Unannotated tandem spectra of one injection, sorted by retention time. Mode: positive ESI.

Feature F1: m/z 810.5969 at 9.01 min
#mass/charge	Abund
184.0732	0.34
397.2740	0.03
413.2662	0.23
429.3100	0.03
580.5541	0.03
601.5222	0.04
699.4987	0.13
699.5998	0.35
721.4801	0.17
721.5231	0.08
721.5482	0.03
721.5772	0.16
743.4628	0.03
751.5063	0.03
786.5098	0.09
786.5610	0.03
786.6042	0.23
786.6810	0.03
786.7159	0.10
806.5673	1.00
806.7736	0.02
810.5912	0.60

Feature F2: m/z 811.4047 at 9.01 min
#mass/charge	Abund
146.9801	0.03
184.0732	0.36
413.2663	0.22
579.5317	0.03
601.5173	0.03
696.5157	0.04
699.5016	0.21
699.5980	0.30
709.3846	0.07
721.4260	0.03
721.4951	0.28
721.5658	0.26
721.6860	0.03
751.5195	0.07
786.4949	0.05
786.5309	0.06
786.5983	0.28
786.7028	0.23
788.7738	0.03
806.5741	1.00
806.7667	0.05
811.4045	0.33

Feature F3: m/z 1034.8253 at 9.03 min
#mass/charge	Abund
184.0732	0.10
893.7479	0.01
976.7739	0.12
1002.7910	1.00

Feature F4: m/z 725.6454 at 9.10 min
#mass/charge	Abund
59.0624	0.07
183.1720	0.02
211.2074	0.01
301.1404	0.76
335.1251	0.02
341.3044	0.01
383.3171	0.22
411.3474	0.34
439.3821	0.21
467.4089	0.37
495.4388	0.06
523.4747	0.14
551.5062	0.15
580.5253	0.01
607.5540	0.01
684.4476	0.02
684.5273	0.01
684.6166	1.00
725.6562	0.15

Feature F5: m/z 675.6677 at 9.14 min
#mass/charge	Abund
281.2845	0.03
300.3011	0.01
359.3465	0.01
360.3519	0.60
638.5915	0.05
640.6285	1.00
641.6903	0.06
641.9211	0.02
642.0899	0.10
642.2876	0.14
642.4786	0.09
642.6696	0.07
642.8849	0.04
658.6404	0.08
675.6666	0.17

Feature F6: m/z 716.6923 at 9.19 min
#mass/charge	Abund
59.0632	0.41
411.3473	0.01
640.6309	0.05
692.6906	0.02
696.5960	0.44
710.6397	0.03
710.7000	0.06
716.6930	1.00

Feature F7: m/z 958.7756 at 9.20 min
#mass/charge	Abund
301.1411	0.33
680.6215	1.00
696.5969	0.07
716.6937	0.37
958.7756	0.34

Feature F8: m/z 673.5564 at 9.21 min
#mass/charge	Abund
358.3386	0.04
496.2742	0.01
638.6180	0.29
642.6371	1.00
646.6373	0.01
664.4575	0.03
664.6487	0.90

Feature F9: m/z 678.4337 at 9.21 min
#mass/charge	Abund
360.3541	0.02
361.3565	0.05
362.3597	0.06
363.3616	0.03
638.6177	0.06
641.6317	0.06
642.6380	0.17
643.6393	1.00
661.6475	0.02
664.6513	0.09

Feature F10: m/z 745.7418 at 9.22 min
#mass/charge	Abund
88.1129	0.13
360.3541	0.01
361.3553	0.05
362.3586	0.05
363.3566	0.02
641.6339	0.06
642.6357	0.09
643.6393	1.00
660.6761	0.01
664.6363	0.02
664.6661	0.01
678.6467	0.02
678.6812	0.05
719.6903	0.06
719.7355	0.02
745.7410	0.15

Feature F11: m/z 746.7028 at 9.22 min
#mass/charge	Abund
88.1125	0.05
89.0714	0.03
184.0732	0.01
360.3502	0.01
361.3614	0.04
362.3555	0.03
362.3731	0.01
363.3627	0.02
641.6274	0.06
642.6351	0.09
643.6409	1.00
660.6658	0.01
664.6650	0.02
678.6826	0.06
680.6312	0.05
686.6337	0.03
702.6066	0.01
719.5725	0.02
719.6346	0.01
719.6718	0.03
719.7266	0.03
728.7158	0.02

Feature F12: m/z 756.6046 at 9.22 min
#mass/charge	Abund
337.2396	0.04
355.2531	0.13
360.3530	0.02
361.3529	0.02
373.2640	0.03
640.6379	0.01
641.6365	0.04
642.6396	0.04
643.6399	0.48
664.6487	0.01
678.6753	0.03
680.6174	0.03
686.6408	0.03
696.5855	0.28
719.6786	0.02
719.7201	0.02
745.6929	0.02
745.7404	0.09
746.5875	0.02
746.6485	0.03
746.7090	0.09
756.6068	1.00

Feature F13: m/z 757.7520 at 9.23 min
#mass/charge	Abund
337.2409	0.09
355.2529	0.61
356.2563	0.08
373.2614	0.13
397.2902	0.06
416.3115	0.05
640.6295	0.05
641.6249	0.04
641.6535	0.03
642.6306	0.04
643.6365	0.78
678.6802	0.05
680.6128	0.05
686.6340	0.05
696.5850	1.00
697.5889	0.27
714.6050	0.03
745.7158	0.07
745.7505	0.11
746.5965	0.04
746.7016	0.10
757.7584	0.08

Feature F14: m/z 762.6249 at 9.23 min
#mass/charge	Abund
184.0729	0.11
343.2586	0.02
355.2530	0.05
356.2552	0.02
373.2623	0.01
640.6335	0.03
643.6357	0.06
680.6214	1.00
696.5850	0.12
697.5922	0.08
699.5909	0.01
702.6041	0.07
719.7100	0.01
745.7415	0.03
756.6052	0.30
757.6113	0.24
757.7405	0.02
759.5885	0.05
759.6263	0.02
759.7301	0.03
759.7635	0.02
762.6171	0.91

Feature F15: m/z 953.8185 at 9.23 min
#mass/charge	Abund
149.0236	0.03
184.0740	0.07
205.0868	0.05
279.1613	0.20
343.2601	0.02
355.2548	0.01
360.3535	0.03
640.6304	0.37
643.6390	0.03
658.6445	0.01
675.6691	0.21
680.6235	1.00
696.5876	0.04
697.5869	0.03
702.6092	0.06
756.6049	0.15
757.6142	0.12
759.5992	0.03
759.6666	0.01
759.7466	0.01
762.6178	0.64
953.8055	0.11

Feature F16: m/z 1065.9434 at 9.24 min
#mass/charge	Abund
149.0239	0.08
167.0360	0.02
184.0719	0.02
205.0869	0.04
261.1494	0.02
279.1600	0.25
360.3519	0.07
391.2853	0.61
640.6304	1.00
675.6676	0.39
680.6224	0.73
696.5890	0.04
697.5865	0.03
702.6181	0.04
756.6180	0.11
757.6165	0.10
759.5936	0.03
759.7604	0.02
762.6160	0.54
953.5686	0.02
953.8024	0.17
1065.9498	0.08

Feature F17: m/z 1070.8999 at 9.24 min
#mass/charge	Abund
149.0233	0.02
167.0320	0.01
279.1601	0.08
360.3502	0.03
391.2870	0.50
413.2676	0.65
640.6300	0.74
663.4559	0.01
675.6686	0.28
680.6224	1.00
702.6230	0.02
756.6132	0.06
757.6158	0.03
759.5828	0.02
759.7469	0.02
762.6107	0.33
953.7325	0.02
953.7990	0.07
953.8549	0.02
1065.8959	0.02
1065.9608	0.07
1070.9022	0.77

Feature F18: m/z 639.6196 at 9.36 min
#mass/charge	Abund
59.0634	0.03
149.0237	0.07
167.0336	0.02
251.0478	0.02
307.1149	0.01
363.1658	0.02
366.2577	0.08
366.2771	0.11
380.2273	0.02
380.2848	0.15
418.2283	0.02
419.2391	0.02
475.3023	0.03
478.2608	0.02
478.2870	0.02
478.3280	0.02
478.3896	1.00
478.4369	0.02
492.1561	0.02
492.3139	0.04
492.4033	0.26
622.3492	0.02

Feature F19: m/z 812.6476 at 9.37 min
#mass/charge	Abund
135.1172	0.02
149.1325	0.03
163.1483	0.02
177.1642	0.02
189.1632	0.02
197.0813	0.45
203.1793	0.02
217.1945	0.02
231.1018	0.02
237.1125	0.04
251.1271	0.02
263.1286	0.03
467.4109	0.02
599.5533	0.02
627.5345	0.05
663.4566	0.03
680.6237	0.69
713.5502	0.02
763.6077	0.02
777.6179	0.05
795.6304	0.38
812.6578	1.00

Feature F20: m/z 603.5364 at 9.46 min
#mass/charge	Abund
121.0988	0.01
149.1333	0.02
197.0804	0.16
231.1034	0.01
265.2509	0.02
300.1848	0.02
301.1425	0.25
352.2516	0.02
352.3547	0.03
355.2314	0.02
413.2678	0.67
467.2443	0.02
467.2859	0.03
467.3268	0.04
509.3577	0.06
535.3635	0.06
535.3825	0.09
535.4105	0.03
535.4687	0.03
535.5078	0.02
535.5419	0.05
603.5370	1.00

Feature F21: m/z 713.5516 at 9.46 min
#mass/charge	Abund
197.0797	0.13
301.1432	0.15
351.3159	0.02
352.2238	0.01
352.3586	0.03
412.3538	0.03
413.1524	0.01
413.2678	0.56
439.3775	0.02
440.3804	0.05
467.3282	0.02
467.4160	0.02
495.4513	0.02
496.4428	0.05
509.3435	0.02
509.3657	0.02
535.3851	0.17
535.5223	0.03
580.5295	0.01
603.4402	0.11
603.5338	1.00
713.5533	0.16

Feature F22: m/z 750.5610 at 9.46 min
#mass/charge	Abund
88.1121	0.14
197.0820	0.12
301.1417	0.18
412.3495	0.05
413.2683	0.50
439.3935	0.03
440.3828	0.05
467.3076	0.04
468.4185	0.05
495.4498	0.06
496.4612	0.04
535.3792	0.16
603.4303	0.05
603.4520	0.09
603.5370	1.00
713.5389	0.10
713.5726	0.05
713.6130	0.06
713.6489	0.24
713.6956	0.04
715.6676	0.05
750.5608	0.89

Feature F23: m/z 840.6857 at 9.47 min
#mass/charge	Abund
197.0823	0.01
301.1365	0.01
301.1571	0.01
413.2695	0.08
535.3784	0.02
535.5234	0.02
603.4502	0.02
603.4696	0.01
603.5379	0.20
655.5546	0.04
655.5781	0.01
713.5509	0.05
713.6630	0.06
715.6525	0.02
750.5655	0.31
750.6946	0.04
750.7452	0.02
763.5005	0.02
793.5511	0.02
833.5859	1.00
833.7570	0.03
840.6933	0.11

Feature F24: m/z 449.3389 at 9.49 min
#mass/charge	Abund
59.0629	0.32
121.0279	0.02
149.0232	1.00
167.0339	0.06
279.1588	0.06
391.2842	0.19
449.3380	0.11

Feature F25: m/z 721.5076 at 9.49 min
#mass/charge	Abund
59.0636	0.08
149.0221	1.00
167.0372	0.09
209.0800	0.03
279.1588	0.10
391.2872	0.46
449.2674	0.01
449.3383	0.60
449.3991	0.01
449.5008	0.01
523.4959	0.01
550.7750	0.01
580.5184	0.03
580.5413	0.05
606.5569	0.06
721.5051	0.37

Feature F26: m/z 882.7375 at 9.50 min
#mass/charge	Abund
88.1120	0.03
184.0735	0.23
391.2881	0.15
449.3390	0.18
580.5560	0.05
625.5001	0.03
697.5528	0.04
721.4915	0.43
721.5658	0.04
721.6625	0.04
721.7393	0.03
751.5375	0.06
788.4774	0.04
788.5295	0.02
788.6108	1.00
788.6894	0.06
788.7617	0.02
788.8004	0.02
810.5991	0.55
810.7241	0.06
810.7809	0.06
882.7382	0.09

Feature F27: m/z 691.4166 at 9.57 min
#mass/charge	Abund
301.1413	0.35
413.2673	1.00
691.4170	0.29

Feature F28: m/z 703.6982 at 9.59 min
#mass/charge	Abund
184.0738	0.06
301.1409	0.23
360.3531	0.06
388.3817	0.07
411.9578	0.01
413.2655	1.00
643.6355	0.01
659.6442	0.01
668.6616	0.81
671.6588	0.02
685.6833	0.03
691.4205	0.36
691.5560	0.01
691.6320	0.04
691.6855	0.05

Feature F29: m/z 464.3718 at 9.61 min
#mass/charge	Abund
59.0678	0.02
74.0984	1.00
88.1139	0.08
102.1318	0.01
127.0842	0.03
138.9722	0.01
149.0192	0.01
169.0898	0.01
171.1380	0.04
172.1159	0.02
184.9866	0.02
245.8766	0.02
381.1902	0.03
464.3778	0.72

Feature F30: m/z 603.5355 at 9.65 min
#mass/charge	Abund
149.0241	0.15
167.0354	0.02
189.0152	0.01
279.1534	0.02
279.1691	0.01
301.1392	0.06
391.2861	0.16
413.2678	1.00
603.5345	0.25

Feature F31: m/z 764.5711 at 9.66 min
#mass/charge	Abund
102.1290	0.02
135.1167	0.01
149.0228	0.04
167.0339	0.01
184.0701	0.01
265.2654	0.01
279.1621	0.03
301.1414	0.06
391.2857	0.12
413.2660	1.00
579.5391	0.12
585.6160	0.02
603.2916	0.01
603.3856	0.01
603.5389	0.51
603.6348	0.03
603.6617	0.02
623.5029	0.06

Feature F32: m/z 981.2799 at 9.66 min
#mass/charge	Abund
184.0719	0.08
391.2871	0.07
413.2668	0.55
491.3370	0.16
507.3317	0.08
507.4376	0.11
579.5349	0.20
603.5378	0.43
603.6149	0.07
651.5350	1.00
695.5070	0.12
743.6242	0.49
761.6230	0.14
764.5281	0.14
764.5670	0.19
764.6151	0.11
778.5917	0.08
778.6729	0.68
778.7809	0.07
836.5460	0.71
836.6020	0.42
981.2795	0.78

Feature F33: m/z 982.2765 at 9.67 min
#mass/charge	Abund
299.0611	0.13
413.2661	0.34
429.0897	0.21
430.0866	0.11
491.3431	0.20
504.1085	0.09
579.5385	0.24
603.5186	0.12
603.5411	0.15
623.5062	0.16
651.5334	0.69
695.5007	0.13
743.6108	0.24
743.6465	0.22
761.6220	0.07
764.5419	0.13
764.5983	0.17
764.7252	0.08
778.6730	0.64
836.5404	0.72
836.6113	0.29
982.2764	1.00

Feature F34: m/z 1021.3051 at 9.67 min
#mass/charge	Abund
299.0612	0.09
355.0728	0.11
413.2669	0.22
429.0931	0.10
503.1101	0.12
504.1051	0.09
603.5440	0.15
651.5368	0.38
743.6288	0.14
761.6340	0.09
764.5198	0.09
778.6799	0.31
836.5422	0.52
836.6189	0.22
981.2878	0.86
981.5900	0.10
981.7502	0.18
981.7827	0.16
981.8588	0.09
982.2863	1.00
982.8019	0.09
1021.3126	0.52

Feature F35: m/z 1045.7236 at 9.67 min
#mass/charge	Abund
413.2667	0.02
429.0864	0.01
491.3357	0.01
503.1088	0.01
603.5546	0.01
651.5325	0.06
693.4874	0.02
717.4907	0.02
743.6190	0.03
764.5322	0.01
764.5759	0.02
778.6724	0.06
836.5412	0.08
836.6002	0.02
981.2775	0.14
981.7729	0.06
982.2864	0.15
982.7587	0.03
982.8049	0.01
1021.3125	0.12
1021.7260	0.65
1045.7291	1.00

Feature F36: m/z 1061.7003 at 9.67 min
#mass/charge	Abund
603.5463	0.01
651.5315	0.02
717.4878	0.02
743.6409	0.02
778.6666	0.02
778.7059	0.01
836.5413	0.03
836.5946	0.01
836.6335	0.01
981.2796	0.03
981.3084	0.02
981.7865	0.03
982.2778	0.07
1021.3080	0.05
1021.7291	0.29
1045.7289	1.00
1045.8662	0.01
1061.7024	0.11

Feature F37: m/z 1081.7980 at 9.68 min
#mass/charge	Abund
651.5370	0.02
717.4839	0.02
778.6574	0.01
836.5241	0.01
836.5617	0.01
836.6121	0.01
981.2838	0.04
981.7780	0.02
982.2618	0.03
982.3036	0.04
982.7854	0.01
1021.3112	0.04
1021.7341	0.25
1045.7261	1.00
1061.7062	0.22
1061.8602	0.04
1061.9496	0.02

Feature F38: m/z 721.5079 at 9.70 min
#mass/charge	Abund
59.0626	0.02
149.0224	0.03
253.2510	0.01
327.2946	0.01
407.2507	0.02
579.5346	1.00
580.5287	0.02
694.4426	0.02
694.5418	0.17
694.6417	0.01
694.6860	0.02

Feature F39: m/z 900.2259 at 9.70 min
#mass/charge	Abund
451.2208	0.04
579.5334	0.96
580.5405	0.06
595.7632	0.05
596.7693	0.03
597.7758	0.02
606.5519	0.03
611.8832	0.05
694.4261	0.02
694.5429	0.15
694.6083	0.03
694.6572	0.01
694.7103	0.02
703.7094	0.02
719.1771	0.01
721.3833	0.03
721.4878	1.00
721.6487	0.03
721.6863	0.03
721.7234	0.02
721.7618	0.02
900.2274	0.30

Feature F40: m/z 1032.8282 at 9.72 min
#mass/charge	Abund
184.0727	0.09
579.5356	0.04
595.4705	0.03
596.7772	0.01
611.8810	0.01
694.5335	0.01
695.5026	0.01
721.4880	0.06
900.1506	0.01
900.2316	0.04
900.5441	0.01
900.7010	0.01
940.5573	0.01
940.7419	0.11
940.8879	0.01
945.6995	0.13
945.8087	0.01
945.8519	0.01
945.9082	0.01
955.5639	0.01
1029.5562	0.01
1032.8354	1.00

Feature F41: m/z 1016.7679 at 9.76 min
#mass/charge	Abund
311.2416	0.01
495.4382	0.01
621.4874	0.14
623.5035	0.08
655.5691	0.02
671.5025	0.01
693.4899	0.02
695.5005	0.03
840.6138	0.04
840.7123	0.08
841.1588	0.04
949.7091	0.01
949.7479	0.01
966.5671	0.01
966.7582	1.00
966.9128	0.01
966.9535	0.02
1016.7705	0.15

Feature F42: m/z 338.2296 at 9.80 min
#mass/charge	Abund
59.0628	1.00
60.0656	0.17
60.0830	0.29
88.1118	0.04
101.0595	0.05
127.0863	0.02
130.1596	0.75
135.1169	0.02
149.0238	0.04
205.0883	0.02
237.1181	0.02
254.1560	0.02
256.2713	0.03
279.1655	0.04
280.1033	0.02
293.1935	0.03
296.1932	0.03
303.1585	0.02
303.2948	0.02
321.1898	0.06
321.2175	0.02
321.3153	0.03

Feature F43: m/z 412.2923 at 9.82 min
#mass/charge	Abund
59.0511	0.31
59.0622	0.07
87.0464	0.13
87.0758	0.02
88.1121	0.03
117.0885	0.05
132.1350	0.09
133.1365	0.03
133.1456	0.03
145.1174	0.03
175.1320	0.29
203.1206	0.04
203.1366	0.03
219.8267	0.03
221.1360	0.03
233.1732	0.21
367.2718	0.04
371.1708	0.18
395.2569	0.57
395.3126	0.04
395.4010	0.03
412.2907	1.00

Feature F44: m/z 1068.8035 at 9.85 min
#mass/charge	Abund
311.2378	0.01
385.2731	0.01
673.5182	0.08
695.5048	0.06
723.5322	0.15
783.6129	0.04
1001.7704	0.02
1009.6727	0.01
1018.7007	0.04
1018.7833	0.52
1018.9625	0.01
1051.7836	0.02
1065.3875	0.01
1068.8014	1.00

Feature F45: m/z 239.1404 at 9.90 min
#mass/charge	Abund
57.0386	0.14
59.0518	0.22
59.0635	0.25
71.0517	0.08
84.0821	0.30
110.0267	0.05
123.0826	0.10
127.0516	0.73
128.0369	0.48
155.0473	0.06
163.0739	0.62
163.0911	0.18
169.0981	0.12
197.0965	0.69
239.1419	1.00

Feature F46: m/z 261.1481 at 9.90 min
#mass/charge	Abund
59.0507	0.04
98.9753	0.22
127.0475	0.14
127.0873	0.09
139.9997	0.17
141.0070	0.04
154.0779	0.04
154.0866	0.02
155.0447	0.10
155.0790	0.06
158.0148	0.08
163.0755	0.22
163.0858	0.04
176.0227	0.09
177.0062	0.02
239.0975	0.15
239.1487	1.00
239.1916	0.07
239.2025	0.05

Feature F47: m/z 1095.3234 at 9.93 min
#mass/charge	Abund
239.0945	0.01
299.0585	0.02
355.0706	0.03
429.0808	0.01
503.1056	0.01
645.4793	0.01
973.7315	1.00
1054.2953	0.30
1054.8311	0.02
1095.3279	0.10

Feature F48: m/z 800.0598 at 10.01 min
#mass/charge	Abund
59.0633	0.01
451.2217	0.02
580.5433	0.06
606.5506	0.02
704.7366	0.01
721.4907	1.00
721.7111	0.07
800.0628	0.13

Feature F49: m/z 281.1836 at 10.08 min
#mass/charge	Abund
57.0731	0.01
121.0286	0.03
122.0320	0.03
123.0345	0.03
149.0233	0.57
150.0265	0.81
151.0282	1.00
205.0858	0.03
206.0894	0.07
207.0914	0.16

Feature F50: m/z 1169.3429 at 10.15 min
#mass/charge	Abund
59.0624	0.02
239.0975	0.01
299.0615	0.02
355.0691	0.05
369.1233	0.01
429.0875	0.07
503.1073	0.03
825.6951	0.04
891.2499	0.08
920.7544	0.02
920.7957	0.02
951.7390	1.00
1111.2864	0.03
1128.3132	0.74
1128.6736	0.02
1128.8796	0.02
1169.3429	0.59

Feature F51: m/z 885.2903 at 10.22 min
#mass/charge	Abund
573.4904	0.02
575.5052	0.05
577.5226	0.01
580.8297	0.08
581.8350	0.05
599.5032	0.04
612.8823	0.04
613.8898	0.02
621.4880	0.01
808.7444	0.01
855.7429	0.02
872.7642	0.33
877.7288	1.00
877.8828	0.01
885.2842	0.29

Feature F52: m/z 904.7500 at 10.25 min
#mass/charge	Abund
239.2371	0.01
293.2281	0.02
311.2382	0.03
313.2744	0.02
551.5045	0.66
598.8708	0.01
599.8702	0.01
623.5052	0.33
879.7464	0.08
896.7740	1.00
904.7424	0.74

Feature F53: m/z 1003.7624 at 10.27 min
#mass/charge	Abund
927.7448	1.00
1001.7592	0.40
1001.9633	0.01
1003.7731	0.78

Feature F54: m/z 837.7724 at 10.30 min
#mass/charge	Abund
239.2369	0.01
313.2746	0.01
521.4556	0.02
523.4658	0.25
537.4924	0.01
549.4879	0.66
551.5040	0.35
563.5073	0.01
577.5168	0.22
651.5281	0.01
652.5383	0.05
801.6974	0.01
822.7561	1.00
837.7681	0.11

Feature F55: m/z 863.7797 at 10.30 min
#mass/charge	Abund
59.0634	0.09
521.4633	0.02
523.4744	0.12
549.4878	0.39
551.5054	0.22
563.4961	0.02
577.5201	0.14
652.5381	0.15
696.4968	0.03
801.7184	0.01
822.7501	1.00
837.5406	0.18
837.6494	0.03
837.7692	0.31
845.8002	0.01
863.7796	0.58

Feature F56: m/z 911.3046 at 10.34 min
#mass/charge	Abund
547.4733	0.01
549.4836	0.12
551.5019	0.11
565.5223	0.01
566.5228	0.01
575.5042	0.24
577.5181	0.10
603.5348	0.02
605.8469	0.01
606.8485	0.16
607.8552	0.18
608.8619	0.17
609.8682	0.12
610.8736	0.11
611.8773	0.09
612.8859	0.04
613.8932	0.02
831.7413	0.01
848.7728	0.48
911.3107	1.00

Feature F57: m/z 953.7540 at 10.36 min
#mass/charge	Abund
59.0622	0.01
341.3059	0.02
603.5359	0.08
606.8569	0.02
607.8578	0.02
608.8638	0.02
609.8694	0.01
610.8872	0.01
611.8840	0.01
627.5331	0.11
647.5071	0.02
649.5159	0.01
651.5365	0.01
848.7687	0.01
864.5640	0.01
911.3127	0.23
931.7726	0.05
948.7975	1.00
953.7546	0.77

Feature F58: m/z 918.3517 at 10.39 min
#mass/charge	Abund
611.9277	0.08
612.8847	0.44
613.8910	1.00
614.8986	0.45
615.3304	0.04
615.5248	0.10
615.7017	0.06
615.8958	0.13
879.7501	0.02
915.4279	0.08
918.3518	0.82

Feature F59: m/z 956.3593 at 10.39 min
#mass/charge	Abund
59.0629	0.06
611.8979	0.02
611.9478	0.01
612.8884	0.17
613.8931	0.91
614.9009	0.18
615.5252	0.01
615.8988	0.02
918.3221	0.09
956.3641	1.00

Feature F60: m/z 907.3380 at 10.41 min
#mass/charge	Abund
537.4891	0.08
549.4896	0.06
551.4995	0.04
563.5022	0.16
565.5165	0.06
577.5191	0.07
591.5449	0.02
604.8283	0.02
605.8378	0.02
606.8551	0.02
607.8528	0.02
608.8647	0.02
613.8948	1.00
618.9008	0.01
651.5421	0.08
695.5051	0.01
836.5396	0.06
836.5742	0.01
836.6147	0.05
836.7679	0.43

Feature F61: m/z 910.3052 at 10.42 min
#mass/charge	Abund
537.4895	0.02
549.4887	0.01
563.5074	0.03
565.5167	0.02
577.5228	0.02
603.8333	0.01
604.8367	0.02
605.8430	0.12
606.8493	0.15
607.8542	0.13
608.8616	0.11
609.8656	0.10
610.8725	0.07
611.8731	0.05
612.8850	0.03
613.8922	0.29
651.5310	0.02
836.5463	0.02
836.7728	0.12
907.3255	0.31
907.7668	0.11
910.3049	1.00

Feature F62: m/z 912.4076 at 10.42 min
#mass/charge	Abund
605.8436	0.17
606.8475	0.26
607.8556	0.89
608.8622	0.99
609.8677	0.91
610.8750	0.65
611.8808	0.46
612.8860	0.30
613.8936	0.25
836.7771	0.07
907.3265	0.19
907.7707	0.06
909.4117	0.03
910.3079	1.00

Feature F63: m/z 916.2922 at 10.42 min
#mass/charge	Abund
607.8591	0.04
608.8660	0.05
609.8711	0.07
610.8745	0.20
611.8793	1.00
612.8857	0.90
613.8915	0.47
614.8962	0.07
910.3090	0.02
912.3215	0.15
913.4163	0.04

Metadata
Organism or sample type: Mus musculus
Sample: time: 1 year old; genotype: wild type; material: retinal tissue
Project: Metabolomics Workbench ST000682 - GNPS - Retinal tissue knockout to study efflux of cholesterol (AGCA1/G1 double KO - TY and LysM cre) - part II
